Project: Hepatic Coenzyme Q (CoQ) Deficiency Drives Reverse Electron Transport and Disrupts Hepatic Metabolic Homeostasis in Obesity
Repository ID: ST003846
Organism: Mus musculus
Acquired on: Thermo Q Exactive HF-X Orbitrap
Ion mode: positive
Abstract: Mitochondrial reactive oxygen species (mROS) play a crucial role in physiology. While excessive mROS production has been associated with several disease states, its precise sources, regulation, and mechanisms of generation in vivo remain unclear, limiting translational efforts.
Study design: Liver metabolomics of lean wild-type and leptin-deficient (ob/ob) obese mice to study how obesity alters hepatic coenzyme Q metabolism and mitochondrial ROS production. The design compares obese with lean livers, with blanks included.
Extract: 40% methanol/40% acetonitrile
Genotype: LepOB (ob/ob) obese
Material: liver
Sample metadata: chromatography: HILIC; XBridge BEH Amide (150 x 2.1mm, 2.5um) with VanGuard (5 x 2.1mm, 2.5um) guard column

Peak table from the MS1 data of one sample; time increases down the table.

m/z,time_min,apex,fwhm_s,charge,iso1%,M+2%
250.892,8.18,1.9e4,22,-,-,-
416.868,8.18,1.9e4,17,-,-,-
144.063,8.18,1.6e4,19,-,-,-
370.072,8.18,1.5e4,7,-,-,-
368.946,8.20,2.2e4,16,-,-,-
344.880,8.20,1.8e4,17,-,-,-
213.153,8.20,1.7e4,89,-,-,-
309.129,8.23,6.6e4,7,-,-,-
297.202,8.23,1.8e4,42,-,-,-
432.280,8.25,1.3e5,144,-,-,-
247.982,8.25,1.0e5,8,-,-,-
298.097,8.25,9.2e4,5,-,-,-
265.116,8.25,6.4e4,65,-,-,-
111.092,8.25,4.9e4,555,-,-,-
476.307,8.25,4.9e4,48,-,-,-
319.970,8.25,4.4e4,8,-,-,-
331.111,8.25,4.0e4,7,-,-,-
353.946,8.25,3.4e4,8,-,-,-
296.009,8.25,2.8e4,6,-,-,-
350.187,8.25,1.9e4,89,-,-,-
157.061,8.25,1.7e4,7,-,-,-
138.091,8.25,1.5e4,26,-,-,-
287.974,8.25,1.5e4,8,-,-,-
150.113,8.25,1.5e4,143,-,-,-
239.216,8.25,1.4e4,141,-,-,-
347.929,8.25,1.4e4,6,-,-,-
182.024,8.25,1.4e4,60,-,-,-
170.043,8.27,1.6e5,5,-,-,-
361.059,8.27,1.6e5,5,-,-,-
359.124,8.27,1.5e5,11,1,10,-
268.010,8.27,1.2e5,8,-,-,-
383.041,8.27,1.2e5,5,-,-,-
172.072,8.27,1.2e5,5,-,-,-
355.042,8.27,1.1e5,5,-,-,-
333.061,8.27,8.5e4,5,-,-,-
377.024,8.27,8.4e4,6,-,-,-
249.016,8.27,8.0e4,8,-,-,-
430.162,8.27,7.2e4,10,-,-,-
339.078,8.27,7.1e4,5,-,-,-
399.006,8.27,6.9e4,6,-,-,-
152.032,8.27,5.6e4,6,-,-,-
246.029,8.27,5.3e4,6,-,-,-
207.989,8.27,5.1e4,6,-,-,-
245.107,8.27,4.3e4,11,-,-,-
405.023,8.27,4.2e4,5,-,-,-
280.092,8.27,4.1e4,6,-,-,-
258.110,8.27,4.1e4,6,-,-,-
149.058,8.27,3.9e4,5,-,-,-
204.018,8.27,3.7e4,11,-,-,-
257.100,8.27,3.1e4,31,-,-,-
438.999,8.27,2.7e4,5,-,-,-
166.086,8.27,2.6e4,284,-,-,-
161.165,8.27,2.5e4,250,-,-,-
142.087,8.27,2.3e4,7,-,-,-
207.999,8.27,2.2e4,6,-,-,-
226.000,8.27,2.2e4,6,-,-,-
330.098,8.27,2.0e4,13,-,-,-
197.130,8.27,2.0e4,296,-,-,-
180.150,8.27,1.7e4,179,-,-,-
118.123,8.27,1.7e4,81,-,-,-
245.045,8.27,1.6e4,6,-,-,-
402.098,8.27,1.4e4,12,-,-,-
289.992,8.29,9.2e4,10,-,-,-
253.999,8.29,9.1e4,10,-,-,-
281.048,8.29,5.8e4,11,-,-,-
386.124,8.29,3.8e4,12,-,-,-
375.099,8.29,3.3e4,15,-,-,-
298.187,8.29,2.7e4,12,-,-,-
125.108,8.29,2.2e4,89,-,-,-
195.073,8.29,2.0e4,137,-,-,-
446.135,8.29,1.9e4,6,-,-,-
504.971,8.29,1.8e4,5,-,-,-
140.107,8.29,1.8e4,198,-,-,-
252.078,8.29,1.7e4,5,-,-,-
371.996,8.29,1.7e4,5,-,-,-
162.969,8.29,1.7e4,45,-,-,-
297.022,8.29,1.6e4,9,-,-,-
235.061,8.29,1.6e4,5,-,-,-
457.161,8.29,1.5e4,8,-,-,-
168.063,8.29,1.4e4,19,-,-,-
153.101,8.29,1.3e4,40,-,-,-
176.067,8.31,1.0e5,5,-,-,-
381.079,8.31,6.7e4,12,-,-,-
371.228,8.31,4.7e4,129,-,-,-
241.050,8.31,3.4e4,47,-,-,-
329.985,8.31,3.2e4,6,-,-,-
263.038,8.31,2.4e4,14,-,-,-
364.128,8.31,2.2e4,7,-,-,-
293.103,8.31,1.9e4,79,-,-,-
395.196,8.31,1.8e4,12,-,-,-
254.975,8.31,1.7e4,8,-,-,-
210.074,8.31,1.7e4,19,-,-,-
188.176,8.31,1.7e4,53,-,-,-
287.092,8.31,1.5e4,21,-,-,-
132.102,8.31,1.3e4,16,-,-,-
178.123,8.33,1.3e5,140,-,-,-
433.284,8.33,2.7e4,66,-,-,-
325.113,8.33,2.4e4,12,-,-,-
288.228,8.33,2.2e4,10,-,-,-
196.145,8.33,1.9e4,155,-,-,-
284.207,8.33,1.5e4,37,-,-,-
334.186,8.36,7.1e4,6,-,-,-
337.089,8.36,3.3e4,6,-,-,-
449.337,8.36,1.7e4,82,-,-,-
130.098,8.36,1.5e4,91,-,-,-
360.150,8.38,8.6e4,11,-,-,-
185.021,8.38,4.6e4,86,-,-,-
235.984,8.38,4.5e4,6,-,-,-
157.084,8.38,2.1e4,89,-,-,-
251.056,8.38,1.6e4,37,-,-,-
282.978,8.38,1.5e4,7,-,-,-
358.964,8.38,1.5e4,6,-,-,-
200.975,8.41,1.7e5,8,-,-,-
214.002,8.41,8.1e4,6,-,-,-
240.967,8.41,7.4e4,7,-,-,-
254.979,8.41,7.4e4,7,-,-,-
276.961,8.41,5.9e4,7,-,-,-
234.950,8.41,5.4e4,7,-,-,-
306.939,8.41,4.1e4,7,-,-,-
232.997,8.41,3.4e4,7,-,-,-
340.915,8.41,2.9e4,7,-,-,-
378.960,8.41,2.8e4,11,-,-,-
176.983,8.41,2.2e4,74,-,-,-
316.953,8.41,1.8e4,7,-,-,-
346.931,8.41,1.4e4,6,-,-,-
406.886,8.41,1.4e4,7,-,-,-
222.080,8.43,1.2e5,7,-,-,-
166.052,8.43,2.0e4,56,-,-,-
156.102,8.45,1.2e5,7,-,-,-
222.005,8.45,8.8e4,69,-,-,-
292.139,8.45,5.7e4,6,-,-,-
129.052,8.45,5.4e4,35,-,-,-
144.063,8.45,2.2e4,29,-,-,-
140.999,8.45,2.0e4,68,-,-,-
183.025,8.45,1.8e4,85,-,-,-
274.910,8.48,4.9e4,34,-,-,-
178.961,8.48,1.6e4,35,-,-,-
320.170,8.48,1.5e4,7,-,-,-
168.946,8.50,9.9e4,38,-,-,-
255.981,8.50,2.6e4,51,-,-,-
139.972,8.50,1.9e4,64,-,-,-
250.949,8.50,1.7e4,35,-,-,-
96.958,8.52,6.8e4,42,-,-,-
142.006,8.52,2.3e4,68,-,-,-
250.892,8.52,1.5e4,35,-,-,-
162.076,8.54,1.6e5,5,-,-,-
218.034,8.54,1.0e5,51,-,-,-
144.066,8.54,4.7e4,5,-,-,-
176.023,8.54,3.6e4,90,-,-,-
297.991,8.54,3.5e4,49,-,-,-
308.886,8.54,2.0e4,31,-,-,-
195.018,8.54,1.9e4,46,-,-,-
215.126,8.54,1.9e4,81,-,-,-
236.897,8.54,1.5e4,34,-,-,-
255.157,8.54,1.5e4,38,-,-,-
219.018,8.54,1.3e4,18,-,-,-
199.991,8.57,5.9e4,10,-,-,-
253.995,8.57,2.7e4,10,-,-,-
414.131,8.57,1.4e4,6,-,-,-
178.009,8.59,9.0e4,11,-,-,-
116.035,8.59,6.0e4,10,-,-,-
239.983,8.59,2.9e4,10,-,-,-
275.977,8.59,2.5e4,13,-,-,-
231.084,8.59,2.4e4,54,-,-,-
139.988,8.59,2.0e4,60,-,-,-
233.966,8.59,1.9e4,11,-,-,-
187.001,8.59,1.9e4,14,-,-,-
235.000,8.59,1.8e4,6,-,-,-
305.955,8.59,1.5e4,7,-,-,-
440.829,8.59,1.4e4,26,-,-,-
220.971,8.62,1.5e5,39,-,-,-
249.986,8.62,8.4e4,11,-,-,-
310.904,8.62,6.2e4,37,-,-,-
88.040,8.62,4.5e4,11,-,-,-
213.018,8.62,3.6e4,11,-,-,-
344.985,8.62,3.6e4,37,-,-,-
251.981,8.62,2.8e4,13,-,-,-
175.985,8.62,2.6e4,43,-,-,-
230.991,8.62,2.2e4,11,-,-,-
340.882,8.62,2.2e4,31,-,-,-
318.900,8.62,2.1e4,35,-,-,-
130.106,8.62,2.0e4,84,-,-,-
271.968,8.62,1.9e4,13,-,-,-
232.013,8.62,1.7e4,18,-,-,-
138.968,8.64,1.4e5,62,-,-,-
177.007,8.64,1.2e5,50,-,-,-
158.997,8.64,1.2e5,53,-,-,-
350.181,8.64,6.0e4,6,-,-,-
286.943,8.64,5.0e4,39,-,-,-
201.027,8.64,4.8e4,50,-,-,-
362.929,8.64,2.3e4,38,-,-,-
156.979,8.64,2.2e4,92,-,-,-
334.865,8.64,2.1e4,27,-,-,-
386.890,8.64,2.1e4,35,-,-,-
416.868,8.64,1.6e4,31,-,-,-
298.936,8.64,1.5e4,29,-,-,-
296.918,8.64,1.4e4,29,-,-,-
198.989,8.66,1.2e5,64,-,-,-
350.896,8.66,2.7e4,31,-,-,-
392.907,8.66,2.0e4,31,-,-,-
374.858,8.66,1.9e4,31,-,-,-
120.983,8.66,1.5e4,56,-,-,-
159.016,8.68,4.5e4,88,-,-,-
168.150,8.68,2.1e4,88,-,-,-
226.988,8.68,2.0e4,34,-,-,-
179.126,8.68,1.9e4,133,-,-,-
280.926,8.68,1.9e4,37,-,-,-
187.004,8.68,1.4e4,45,-,-,-
268.893,8.71,7.1e4,37,-,-,-
326.935,8.71,3.7e4,39,-,-,-
320.918,8.71,3.5e4,37,-,-,-
338.968,8.71,3.4e4,39,-,-,-
256.964,8.71,2.5e4,45,-,-,-
213.970,8.71,2.4e4,51,-,-,-
140.032,8.71,1.8e4,63,-,-,-
187.945,8.71,1.4e4,24,-,-,-
376.145,8.73,1.2e5,10,-,-,-
204.940,8.73,1.1e5,39,-,-,-
244.932,8.73,1.1e5,39,-,-,-
381.100,8.73,7.3e4,7,-,-,-
142.035,8.73,6.5e4,61,-,-,-
302.974,8.73,6.4e4,37,-,-,-
179.055,8.73,5.2e4,7,-,-,-
403.083,8.73,4.0e4,6,-,-,-
197.066,8.73,3.4e4,6,-,-,-
296.957,8.73,3.3e4,45,-,-,-
341.108,8.73,3.1e4,6,-,-,-
278.908,8.73,2.9e4,35,-,-,-
368.946,8.73,2.7e4,34,-,-,-
344.880,8.73,2.3e4,35,-,-,-
279.942,8.73,1.8e4,28,-,-,-
426.883,8.73,1.5e4,21,-,-,-
220.071,8.76,3.8e4,7,-,-,-
162.006,8.76,2.7e4,73,-,-,-
146.165,8.76,2.5e4,53,-,-,-
172.944,8.76,2.5e4,43,-,-,-
159.008,8.76,1.9e4,39,-,-,-
206.067,8.76,1.4e4,41,-,-,-
202.922,8.78,1.2e5,39,-,-,-
116.986,8.78,6.5e4,63,-,-,-
140.997,8.78,5.0e4,54,-,-,-
245.113,8.78,3.7e4,6,-,-,-
130.933,8.78,2.6e4,41,-,-,-
181.982,8.78,2.3e4,54,-,-,-
181.974,8.78,2.1e4,47,-,-,-
99.979,8.78,1.9e4,49,-,-,-
158.165,8.78,1.7e4,105,-,-,-
402.921,8.78,1.6e4,34,-,-,-
260.053,8.80,3.7e4,6,-,-,-
144.951,8.80,2.5e4,13,-,-,-
231.098,8.80,2.4e4,10,-,-,-
171.960,8.80,1.9e4,42,-,-,-
323.145,8.80,1.5e4,6,-,-,-
560.079,8.83,1.7e5,6,-,-,-
266.160,8.83,6.0e4,7,-,-,-
156.113,8.83,3.9e4,105,-,-,-
309.129,8.83,2.1e4,9,-,-,-
205.082,8.85,3.6e4,7,-,-,-
184.046,8.85,2.1e4,51,-,-,-
214.954,8.85,2.1e4,41,-,-,-
138.092,8.85,1.4e4,61,-,-,-
439.142,8.88,9.1e4,6,-,-,-
229.118,8.88,4.7e4,7,-,-,-
331.111,8.88,4.1e4,6,-,-,-
246.080,8.88,1.9e4,53,-,-,-
414.016,8.90,7.6e4,6,-,-,-
349.067,8.90,6.8e4,7,-,-,-
468.021,8.90,5.1e4,6,-,-,-
427.044,8.90,5.1e4,7,-,-,-
426.010,8.90,4.8e4,6,-,-,-
446.038,8.90,4.7e4,6,-,-,-
490.002,8.90,4.3e4,6,-,-,-
245.107,8.90,3.8e4,45,-,-,-
187.058,8.90,3.7e4,51,-,-,-
208.181,8.90,2.5e4,199,-,-,-
288.105,8.90,2.4e4,11,-,-,-
395.196,8.90,1.8e4,20,-,-,-
196.181,8.90,1.6e4,38,-,-,-
102.969,8.92,2.1e4,60,-,-,-
106.958,8.92,1.8e4,61,-,-,-
182.026,8.92,1.4e4,34,-,-,-
144.950,8.95,3.4e4,22,-,-,-
170.129,8.95,2.8e4,107,-,-,-
234.197,8.95,1.5e4,100,-,-,-
251.995,8.97,1.3e5,5,-,-,-
238.967,8.97,1.0e5,8,-,-,-
292.971,8.97,5.9e4,7,-,-,-
126.103,8.97,4.7e4,31,-,-,-
110.072,8.97,4.0e4,8,-,-,-
232.950,8.97,3.9e4,7,-,-,-
294.924,8.97,2.6e4,5,-,-,-
273.976,8.97,2.2e4,5,-,-,-
260.949,8.97,2.1e4,5,-,-,-
250.961,8.97,1.9e4,5,-,-,-
109.077,8.97,1.8e4,56,-,-,-
432.963,8.97,1.7e4,5,-,-,-
240.907,8.97,1.7e4,5,-,-,-
125.016,8.97,1.7e4,62,-,-,-
146.948,8.97,1.4e4,82,-,-,-
488.009,8.97,1.4e4,5,-,-,-
404.175,8.99,1.5e5,14,1,20,-
314.953,8.99,9.2e4,7,-,-,-
388.999,8.99,8.2e4,5,-,-,-
218.975,8.99,8.1e4,5,-,-,-
336.934,8.99,5.1e4,5,-,-,-
468.095,8.99,4.9e4,11,-,-,-
270.989,8.99,4.7e4,5,-,-,-
190.048,8.99,4.7e4,7,-,-,-
410.981,8.99,3.6e4,5,-,-,-
155.011,8.99,3.3e4,5,-,-,-
198.974,8.99,3.0e4,7,-,-,-
404.964,8.99,3.0e4,5,-,-,-
330.917,8.99,2.5e4,5,-,-,-
272.980,8.99,2.3e4,6,-,-,-
272.942,8.99,1.9e4,5,-,-,-
450.084,8.99,1.7e4,11,-,-,-
196.073,8.99,1.6e4,15,-,-,-
106.066,8.99,1.6e4,83,-,-,-
199.930,8.99,1.4e4,5,-,-,-
142.939,9.02,6.4e4,8,-,-,-
164.921,9.02,6.3e4,8,-,-,-
458.118,9.02,2.4e4,6,-,-,-
296.116,9.04,3.8e4,14,-,-,-
255.101,9.04,3.0e4,7,-,-,-
235.061,9.04,2.4e4,17,-,-,-
145.015,9.04,2.4e4,17,-,-,-
174.113,9.04,2.4e4,21,-,-,-
528.199,9.04,2.0e4,17,-,-,-
226.180,9.04,1.5e4,52,-,-,-
127.076,9.04,1.3e4,57,-,-,-
136.062,9.06,1.7e5,17,-,-,-
258.110,9.06,5.5e4,10,-,-,-
501.199,9.06,5.5e4,15,-,-,-
263.056,9.06,5.2e4,63,-,-,-
210.080,9.06,4.7e4,8,-,-,-
84.045,9.06,4.3e4,18,-,-,-
580.016,9.06,3.6e4,6,-,-,-
784.067,9.06,3.4e4,6,-,-,-
230.096,9.06,2.9e4,10,-,-,-
572.236,9.06,2.6e4,15,-,-,-
190.108,9.06,2.6e4,13,-,-,-
255.182,9.06,2.5e4,42,-,-,-
248.095,9.06,2.1e4,12,-,-,-
457.161,9.06,2.1e4,37,-,-,-
266.106,9.06,1.9e4,21,-,-,-
199.009,9.06,1.9e4,42,-,-,-
252.123,9.06,1.8e4,75,-,-,-
643.273,9.06,1.8e4,12,-,-,-
185.081,9.06,1.7e4,21,-,-,-
252.078,9.06,1.7e4,24,-,-,-
97.065,9.06,1.5e4,53,-,-,-
157.122,9.06,1.5e4,53,-,-,-
120.066,9.06,1.4e4,7,-,-,-
182.118,9.06,1.4e4,84,-,-,-
374.129,9.08,1.7e5,6,-,-,-
542.069,9.08,1.4e5,8,-,-,-
200.068,9.08,1.3e5,6,-,-,-
708.081,9.08,1.3e5,6,1,25,-
266.160,9.08,1.1e5,7,-,-,-
337.142,9.08,9.1e4,11,1,33,-
568.185,9.08,8.5e4,8,-,-,-
524.058,9.08,8.4e4,6,-,-,-
428.037,9.08,7.7e4,6,-,-,-
223.045,9.08,6.0e4,10,-,-,-
243.134,9.08,5.6e4,11,-,-,-
702.063,9.08,5.1e4,6,-,-,-
120.012,9.08,4.4e4,7,-,-,-
155.070,9.08,4.2e4,29,-,-,-
306.075,9.08,4.2e4,15,-,-,-
148.061,9.08,4.1e4,12,-,-,-
172.097,9.08,3.9e4,48,-,-,-
195.088,9.08,3.7e4,14,-,-,-
182.081,9.08,3.3e4,10,-,-,-
346.132,9.08,3.3e4,11,-,-,-
564.051,9.08,3.1e4,6,-,-,-
177.033,9.08,3.0e4,17,-,-,-
408.180,9.08,3.0e4,8,-,-,-
310.113,9.08,2.9e4,10,-,-,-
364.142,9.08,2.3e4,11,-,-,-
132.102,9.08,2.3e4,17,-,-,-
442.145,9.08,2.1e4,6,-,-,-
154.086,9.08,2.1e4,14,-,-,-
170.081,9.08,2.0e4,11,-,-,-
275.095,9.08,1.8e4,42,-,-,-
102.055,9.08,1.4e4,42,-,-,-
138.055,9.11,1.3e5,6,-,-,-
371.316,9.11,8.1e4,206,1,26,-
186.076,9.11,8.0e4,7,-,-,-
652.053,9.11,7.3e4,6,-,-,-
625.116,9.11,6.7e4,6,-,-,-
128.071,9.11,5.2e4,17,-,-,-
194.103,9.11,4.1e4,27,-,-,-
144.066,9.11,3.6e4,6,-,-,-
226.108,9.11,3.5e4,11,-,-,-
168.065,9.11,3.3e4,7,-,-,-
405.009,9.11,3.0e4,6,-,-,-
96.045,9.11,2.1e4,8,-,-,-
228.196,9.11,1.9e4,51,-,-,-
170.118,9.11,1.8e4,43,-,-,-
159.077,9.11,1.7e4,20,-,-,-
